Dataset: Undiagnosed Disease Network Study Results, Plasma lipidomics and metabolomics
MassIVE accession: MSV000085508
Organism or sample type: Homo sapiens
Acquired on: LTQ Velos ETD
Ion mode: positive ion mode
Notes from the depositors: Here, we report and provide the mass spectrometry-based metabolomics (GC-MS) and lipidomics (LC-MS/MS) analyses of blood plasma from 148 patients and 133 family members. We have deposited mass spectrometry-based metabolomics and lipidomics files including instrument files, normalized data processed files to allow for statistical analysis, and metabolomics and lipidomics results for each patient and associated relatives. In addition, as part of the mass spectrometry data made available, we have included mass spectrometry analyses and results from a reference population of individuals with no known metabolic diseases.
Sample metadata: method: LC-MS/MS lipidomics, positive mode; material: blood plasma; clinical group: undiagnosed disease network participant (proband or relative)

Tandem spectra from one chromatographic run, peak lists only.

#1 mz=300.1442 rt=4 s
MZ: 83.0063, 143.1369, 144.9233, 184.1931, 192.0039, 199.1071, 200.0291, 206.8732, 212.0989, 213.8896, 240.0397, 241.9965, 242.7920, 255.2148, 256.7813, 272.2763, 282.0689, 283.1736
Abund: 7, 10, 8, 11, 9, 14, 12, 12, 7, 22, 16, 32, 7, 11, 28, 14, 26, 100

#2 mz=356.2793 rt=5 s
MZ: 84.0642, 98.0899, 111.8985, 123.1193, 140.0864, 154.1835, 185.1500, 199.0250, 209.0447, 216.2764, 240.8040, 271.0062, 287.3495, 295.2708, 296.1723, 300.2225, 318.9298, 325.3989, 326.3971, 339.1954
Abund: 10, 4, 3, 100, 87, 30, 9, 21, 3, 2, 7, 5, 3, 3, 3, 4, 2, 2, 2, 2

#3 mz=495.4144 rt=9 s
MZ: 123.0318, 133.1161, 140.0275, 153.8329, 224.1443, 251.2398, 342.2080, 355.0252, 356.2721, 379.3058, 410.3774, 413.9320, 434.8466, 436.8540, 437.8103, 439.3473, 440.1327, 450.9587, 451.9474, 464.3448, 465.3943, 476.9339, 478.1321
Abund: 6, 4, 78, 12, 2, 2, 64, 2, 100, 3, 9, 3, 4, 7, 3, 7, 4, 2, 4, 43, 9, 8, 6

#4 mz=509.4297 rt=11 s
MZ: 123.1203, 154.0764, 155.1141, 281.1136, 345.1996, 356.3138, 357.2278, 393.2946, 409.4025, 423.8703, 424.9160, 426.8508, 438.4703, 450.9460, 451.7389, 454.1956, 464.8957, 465.8803, 478.3731, 479.3367
Abund: 4, 29, 5, 3, 3, 100, 12, 3, 2, 3, 3, 7, 2, 5, 2, 3, 4, 2, 20, 14

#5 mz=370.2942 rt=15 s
MZ: 97.9890, 121.0765, 123.0087, 123.8345, 154.0948, 161.1707, 199.0803, 217.0352, 339.3478
Abund: 9, 2, 100, 3, 41, 2, 34, 10, 7

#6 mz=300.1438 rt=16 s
MZ: 111.8706, 123.8581, 186.2413, 194.1769, 200.1058, 214.9182, 237.1300, 239.2057, 240.0906, 241.0411, 252.2022, 258.2267, 259.2056, 280.9529, 281.9128, 283.2006
Abund: 9, 6, 4, 19, 23, 13, 7, 10, 10, 19, 7, 10, 9, 9, 21, 100

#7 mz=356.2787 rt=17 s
MZ: 81.1028, 98.0387, 123.0377, 123.8830, 139.9895, 154.0760, 184.9945, 199.0969, 201.2400, 206.8998, 217.0737, 220.9379, 240.0275, 256.2812, 267.0350, 286.7854, 298.9075, 300.1295, 314.0108, 325.1710, 338.1982
Abund: 9, 6, 100, 6, 73, 23, 7, 17, 3, 3, 9, 5, 3, 5, 3, 10, 7, 3, 2, 8, 3

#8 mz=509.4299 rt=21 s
MZ: 123.0135, 154.0293, 155.1587, 356.1878, 357.2219, 424.9454, 478.3129, 479.5128, 491.1895
Abund: 3, 29, 2, 100, 8, 3, 36, 4, 2

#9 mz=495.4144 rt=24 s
MZ: 123.0806, 140.1232, 154.0833, 323.1699, 342.3299, 343.2449, 356.2101, 357.1734, 407.2820, 409.7409, 410.7304, 434.9290, 436.0299, 436.9661, 439.1989, 440.2519, 464.3381, 465.2932, 477.1424, 478.1162, 495.4182
Abund: 3, 40, 9, 2, 27, 3, 53, 2, 2, 2, 3, 2, 1, 3, 3, 2, 13, 2, 2, 4, 100

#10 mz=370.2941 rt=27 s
MZ: 81.1019, 95.0992, 98.0940, 121.0368, 123.0464, 154.1185, 161.1480, 199.0353, 217.1373, 339.2674
Abund: 8, 3, 9, 3, 100, 38, 2, 21, 7, 8

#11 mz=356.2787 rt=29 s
MZ: 95.0650, 98.0701, 123.0164, 140.0504, 154.1205, 185.0778, 199.1284, 217.2427, 227.0622, 256.1373, 264.2623, 295.9427, 325.1750, 338.3322, 339.0779, 356.2838
Abund: 4, 4, 100, 49, 23, 3, 8, 2, 3, 3, 4, 3, 5, 2, 2, 48

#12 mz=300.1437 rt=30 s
MZ: 81.0173, 106.0380, 125.1176, 183.9272, 199.1611, 199.9554, 205.1467, 240.1826, 242.1562, 255.9991, 263.9801, 278.0249, 282.2405, 283.2263, 284.0782
Abund: 18, 15, 12, 19, 43, 26, 22, 37, 30, 30, 20, 94, 24, 100, 19

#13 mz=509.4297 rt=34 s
MZ: 123.0710, 154.0872, 356.2732, 357.1793, 478.3670, 491.1198
Abund: 4, 29, 100, 3, 29, 2

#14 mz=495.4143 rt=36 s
MZ: 123.0948, 140.0836, 154.0864, 169.1025, 342.3273, 343.3776, 356.2718, 357.3849, 401.2169, 409.8593, 411.1078, 412.8715, 434.8835, 437.0241, 439.3280, 451.1216, 451.9607, 457.8187, 463.4054, 464.4941, 477.1809, 478.2709
Abund: 7, 100, 27, 2, 55, 7, 87, 10, 2, 3, 6, 3, 3, 4, 3, 2, 3, 2, 4, 32, 8, 4

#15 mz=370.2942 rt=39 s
MZ: 81.0579, 95.0795, 97.9639, 121.0791, 123.0084, 154.0363, 189.0900, 199.0051, 217.1674, 233.1083, 287.1774, 339.1093
Abund: 13, 9, 12, 4, 100, 48, 2, 35, 10, 3, 3, 7

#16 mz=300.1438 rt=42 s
MZ: 80.9968, 105.9044, 136.9264, 142.0282, 149.1959, 197.2097, 210.0609, 215.1093, 230.1135, 239.8420, 240.8669, 254.7354, 259.0289, 265.1099, 281.9892, 283.2137
Abund: 14, 4, 10, 11, 3, 6, 20, 14, 8, 10, 11, 5, 5, 15, 24, 100

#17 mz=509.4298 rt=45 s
MZ: 123.0885, 154.0579, 356.2889, 357.2526, 478.4611
Abund: 3, 30, 100, 2, 29

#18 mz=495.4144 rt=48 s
MZ: 123.1209, 139.9935, 140.8780, 154.1042, 331.7522, 342.2225, 356.2350, 377.3230, 409.9218, 410.7682, 413.9713, 435.1866, 436.9917, 439.2239, 457.1284, 464.4159, 465.3657, 477.0702, 478.1752
Abund: 2, 66, 2, 12, 2, 64, 100, 4, 3, 3, 4, 6, 4, 5, 3, 23, 6, 6, 4

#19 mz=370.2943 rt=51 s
MZ: 81.0532, 98.0752, 123.0096, 154.0322, 199.0378, 217.1648, 257.2336, 339.2234
Abund: 10, 11, 100, 28, 19, 11, 3, 8

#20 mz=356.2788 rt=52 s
MZ: 79.0820, 95.0379, 123.1353, 123.9674, 140.0239, 140.8975, 154.1583, 185.1699, 199.2067, 204.0809, 271.2886, 295.9977, 299.1065, 300.3275, 339.1614, 356.2811
Abund: 4, 6, 100, 6, 83, 2, 24, 7, 9, 4, 3, 2, 2, 2, 16, 58

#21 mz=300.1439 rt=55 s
MZ: 91.1199, 105.9793, 107.9625, 185.0168, 200.1515, 227.2563, 227.9651, 232.2697, 243.0383, 255.2116, 264.1112, 268.2054, 280.9579, 283.2145
Abund: 18, 13, 29, 17, 16, 13, 11, 6, 21, 4, 7, 6, 31, 100

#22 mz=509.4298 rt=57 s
MZ: 122.9875, 154.0632, 356.2479, 357.3383, 478.3464
Abund: 5, 31, 100, 2, 30

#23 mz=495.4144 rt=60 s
MZ: 123.1020, 140.0382, 342.3056, 343.2921, 351.9887, 356.2590, 357.2229, 386.9222, 410.9134, 413.0550, 413.9303, 424.3250, 429.4804, 435.1404, 436.0215, 437.0811, 438.2423, 439.2746, 459.3288, 464.3187, 477.1541, 478.2878
Abund: 7, 100, 78, 8, 4, 91, 8, 5, 3, 4, 3, 2, 2, 7, 6, 6, 3, 2, 5, 36, 6, 3

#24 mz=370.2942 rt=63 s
MZ: 79.1108, 81.0654, 95.1084, 98.1030, 122.9820, 154.0303, 161.1306, 199.0695, 217.0192, 243.1939, 287.2295, 314.1811, 339.2209
Abund: 2, 11, 6, 10, 100, 37, 4, 24, 7, 3, 4, 3, 11

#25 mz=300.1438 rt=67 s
MZ: 96.0693, 106.0861, 144.8655, 165.0901, 241.0254, 243.0863, 257.2275, 264.8436, 270.2984, 283.3205
Abund: 9, 10, 8, 8, 18, 44, 12, 13, 7, 100

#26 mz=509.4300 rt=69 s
MZ: 123.0226, 154.0205, 356.2040, 478.2908
Abund: 4, 27, 100, 28

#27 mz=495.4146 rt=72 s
MZ: 123.0783, 140.0166, 141.0815, 153.9986, 195.0903, 342.2676, 343.2972, 356.3236, 357.2334, 378.9525, 409.3763, 411.0143, 413.0329, 425.9213, 427.2515, 434.9071, 436.1223, 437.0843, 437.9251, 439.2223, 453.0547, 464.3328, 465.3259, 468.8961, 475.8551, 477.1104, 478.2496, 479.2160
Abund: 6, 86, 6, 18, 5, 84, 6, 100, 8, 6, 3, 7, 10, 4, 5, 7, 8, 8, 3, 7, 3, 45, 11, 4, 3, 6, 7, 9

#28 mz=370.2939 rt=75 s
MZ: 81.0943, 95.0853, 97.9996, 123.0035, 139.0102, 154.0106, 189.2190, 199.1730, 217.1965, 273.2695, 314.2482, 339.3022
Abund: 7, 3, 14, 100, 3, 37, 2, 24, 7, 2, 3, 6

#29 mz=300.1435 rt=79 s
MZ: 81.0326, 128.8925, 183.9411, 187.1437, 198.9054, 200.1816, 222.8647, 230.2806, 239.9572, 259.1003, 262.0411, 266.2122, 268.2086, 270.0377, 282.1400, 283.1242
Abund: 26, 12, 20, 52, 22, 33, 21, 15, 65, 52, 32, 15, 21, 10, 51, 100

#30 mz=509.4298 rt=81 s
MZ: 122.9928, 154.0352, 356.2078, 357.2099, 478.3351
Abund: 4, 32, 100, 2, 31

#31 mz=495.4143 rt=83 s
MZ: 123.0023, 140.0243, 154.0201, 277.0529, 342.2302, 343.2727, 356.2145, 357.2160, 379.0999, 410.9151, 412.8330, 415.1201, 421.8908, 432.8890, 434.9580, 436.0187, 437.1276, 437.9010, 439.1565, 458.8950, 460.0879, 463.3669, 464.4247, 465.3844, 477.0985, 478.2740, 479.4369
Abund: 4, 86, 27, 2, 93, 6, 100, 9, 3, 7, 4, 3, 9, 4, 4, 4, 7, 8, 5, 3, 3, 4, 37, 5, 12, 8, 3

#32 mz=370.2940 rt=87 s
MZ: 81.0332, 95.0523, 98.0865, 123.0240, 149.1393, 154.1400, 161.1825, 199.1034, 217.1137, 257.2514, 314.0327, 339.1852
Abund: 12, 4, 9, 100, 2, 47, 2, 24, 7, 3, 3, 9

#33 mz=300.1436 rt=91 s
MZ: 160.9655, 164.9409, 194.9391, 200.1107, 212.7777, 215.0885, 216.1402, 230.1851, 241.0184, 242.1073, 244.2789, 268.2426, 272.1915, 280.1083, 282.2900
Abund: 55, 21, 26, 15, 53, 93, 13, 44, 27, 11, 61, 64, 24, 100, 99

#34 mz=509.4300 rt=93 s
MZ: 123.0814, 154.0199, 356.2527, 478.3781
Abund: 4, 24, 100, 24

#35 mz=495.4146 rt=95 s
MZ: 123.0375, 140.0468, 141.0920, 153.9868, 185.2104, 342.2564, 343.2352, 351.2527, 355.2397, 356.2291, 357.2512, 376.8591, 408.3175, 410.9279, 414.0399, 429.0199, 431.9389, 434.2448, 435.0424, 436.8614, 437.9112, 439.2132, 451.2274, 464.4100, 465.3442, 477.2251, 478.0145, 487.4246
Abund: 3, 100, 5, 24, 4, 77, 7, 3, 4, 77, 3, 3, 3, 9, 4, 4, 3, 3, 6, 10, 3, 8, 3, 32, 4, 6, 8, 6

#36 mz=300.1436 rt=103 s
MZ: 95.0247, 164.8857, 171.9413, 184.8016, 199.1238, 200.1118, 237.7369, 241.1000, 242.9164, 243.9531, 254.0472, 259.1772, 262.8546, 264.9942, 274.0300, 282.3411, 283.2159
Abund: 7, 9, 6, 11, 25, 11, 11, 100, 18, 13, 33, 6, 21, 5, 7, 42, 34

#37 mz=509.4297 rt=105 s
MZ: 123.0613, 154.0502, 356.2416, 357.1603, 478.3482
Abund: 2, 26, 100, 4, 32

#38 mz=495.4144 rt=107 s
MZ: 123.1025, 140.0588, 140.8916, 154.1396, 342.2728, 343.2272, 356.2767, 358.2838, 396.9862, 410.1512, 410.8900, 412.7981, 413.8481, 428.8202, 435.0508, 435.9649, 436.8574, 438.0454, 439.2317, 460.1446, 464.4220, 465.2398, 477.0399, 477.6929, 478.3188
Abund: 10, 75, 7, 16, 81, 3, 100, 2, 2, 5, 2, 5, 5, 3, 5, 4, 9, 5, 6, 5, 35, 6, 9, 4, 2

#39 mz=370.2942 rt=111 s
MZ: 81.0778, 95.1127, 98.0708, 121.0937, 122.9834, 149.0572, 154.0525, 161.0471, 191.2138, 199.1242, 217.0423, 243.1604, 257.1208, 258.1562, 273.3180, 288.2035, 339.2422, 352.4117
Abund: 11, 4, 13, 4, 100, 2, 55, 2, 4, 33, 12, 3, 3, 3, 2, 3, 5, 2

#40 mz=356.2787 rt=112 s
MZ: 95.0152, 98.0954, 123.0599, 140.0455, 143.8744, 154.0887, 185.1060, 199.0463, 239.8256, 267.0067, 292.8770, 295.7980, 297.0652, 298.6998, 300.2303, 311.1343, 313.8950, 321.0762, 325.2184, 338.1403, 339.3427, 356.2817
Abund: 4, 9, 100, 94, 2, 43, 4, 3, 5, 8, 3, 4, 9, 6, 3, 9, 2, 5, 14, 2, 8, 95

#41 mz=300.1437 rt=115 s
MZ: 155.0846, 160.9605, 163.2039, 164.9814, 184.1849, 187.1137, 195.1748, 199.1249, 200.1493, 242.0221, 255.1841, 257.1314, 262.0543, 264.0289, 282.0084, 283.1471
Abund: 24, 8, 11, 8, 22, 9, 6, 39, 23, 13, 7, 11, 9, 45, 25, 100

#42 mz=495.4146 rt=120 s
MZ: 123.0891, 140.1295, 140.8710, 154.1433, 155.1757, 164.8039, 242.1690, 342.3391, 343.3083, 344.1891, 356.3221, 357.4432, 358.9977, 407.6618, 410.9777, 412.8698, 413.8474, 419.3225, 422.1241, 435.1202, 437.0627, 439.2459, 450.9514, 464.4192, 465.4426, 468.8450, 477.3338, 478.3834
Abund: 7, 100, 3, 24, 3, 3, 4, 71, 16, 8, 84, 16, 4, 2, 10, 3, 3, 3, 4, 3, 4, 3, 6, 51, 18, 5, 15, 8

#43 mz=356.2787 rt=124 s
MZ: 81.0841, 83.0160, 123.1335, 140.0034, 140.8890, 154.1503, 177.0575, 185.1432, 199.0563, 203.1159, 239.0792, 240.8177, 256.1440, 270.9417, 297.0913, 300.3335, 321.2874, 338.3172, 339.0918, 340.3155
Abund: 5, 2, 100, 81, 4, 26, 2, 8, 13, 7, 2, 3, 2, 5, 8, 3, 4, 3, 11, 4

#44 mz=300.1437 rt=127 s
MZ: 146.1533, 150.1700, 169.1939, 170.0851, 200.0808, 215.1409, 228.0137, 239.9995, 256.1939, 258.2395, 259.1718, 269.0576, 272.2154, 274.1614, 276.1049, 282.1113, 283.3294
Abund: 16, 32, 20, 40, 40, 38, 18, 49, 72, 39, 28, 93, 27, 15, 23, 57, 100

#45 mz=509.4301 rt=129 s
MZ: 123.0757, 154.0427, 356.2102, 357.2477, 478.3210, 491.7805
Abund: 3, 31, 100, 3, 35, 4

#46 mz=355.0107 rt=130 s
MZ: 102.9973, 199.0116, 229.0813, 239.0170, 245.2890, 247.0930, 250.8806, 255.1038, 267.1253, 292.9937, 293.9031, 294.9990, 295.8529, 297.1443, 299.3014, 308.1293, 309.0287, 310.0822, 311.0191, 336.9519, 338.2260, 349.7758, 355.0067
Abund: 2, 4, 8, 11, 3, 13, 4, 2, 2, 47, 2, 49, 3, 5, 2, 7, 100, 3, 24, 80, 6, 3, 17

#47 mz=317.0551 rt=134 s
MZ: 147.1114, 231.1318, 257.2372, 270.9807, 272.8152, 288.9931, 289.9501, 299.0325, 300.0311
Abund: 2, 4, 3, 100, 4, 38, 3, 48, 4

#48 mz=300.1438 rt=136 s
MZ: 104.0253, 154.0289, 169.0299, 169.9691, 174.1217, 184.0074, 196.0485, 203.1498, 211.1798, 212.0637, 218.1726, 220.0946, 223.1476, 224.1181, 228.0322, 230.1697, 240.2457, 242.2360, 253.2524, 254.9908, 256.0354, 256.8500, 270.9598, 272.2188, 281.2375, 282.3543, 283.2070, 284.3324
Abund: 6, 6, 11, 6, 5, 4, 5, 3, 5, 4, 3, 3, 6, 6, 6, 6, 10, 12, 3, 12, 66, 4, 4, 9, 3, 40, 100, 3

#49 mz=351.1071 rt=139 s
MZ: 117.9066, 136.1338, 145.0847, 171.0753, 172.0777, 175.0607, 188.0791, 190.1529, 200.9844, 209.9128, 211.1564, 218.1685, 219.1432, 227.2537, 233.2127, 235.1265, 264.1955, 291.2020, 293.1528, 303.2889, 305.0432, 307.1034, 308.3640, 323.1944, 331.3609, 332.6555, 333.2845, 334.2442
Abund: 7, 4, 4, 75, 38, 3, 3, 9, 4, 16, 100, 33, 22, 7, 8, 7, 9, 3, 66, 3, 6, 18, 20, 4, 10, 32, 34, 4

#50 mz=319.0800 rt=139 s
MZ: 93.9187, 100.9664, 110.0647, 153.8350, 163.1143, 188.0704, 195.1907, 255.1138, 256.0963, 271.0459, 272.0533, 273.0554, 284.0912, 289.0620, 290.0640, 291.0646, 300.0475, 301.1204, 302.1013
Abund: 6, 6, 6, 6, 9, 27, 6, 7, 100, 10, 31, 12, 38, 9, 52, 16, 18, 14, 90

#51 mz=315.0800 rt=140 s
MZ: 165.0601, 182.9758, 187.0914, 242.0607, 254.1121, 255.1453, 257.0984, 269.1040, 270.2172, 273.0227, 279.1315, 283.0652, 285.1212, 287.1063, 295.8958, 297.1653, 298.1400
Abund: 2, 2, 4, 2, 3, 15, 4, 18, 3, 2, 2, 23, 3, 55, 4, 100, 17
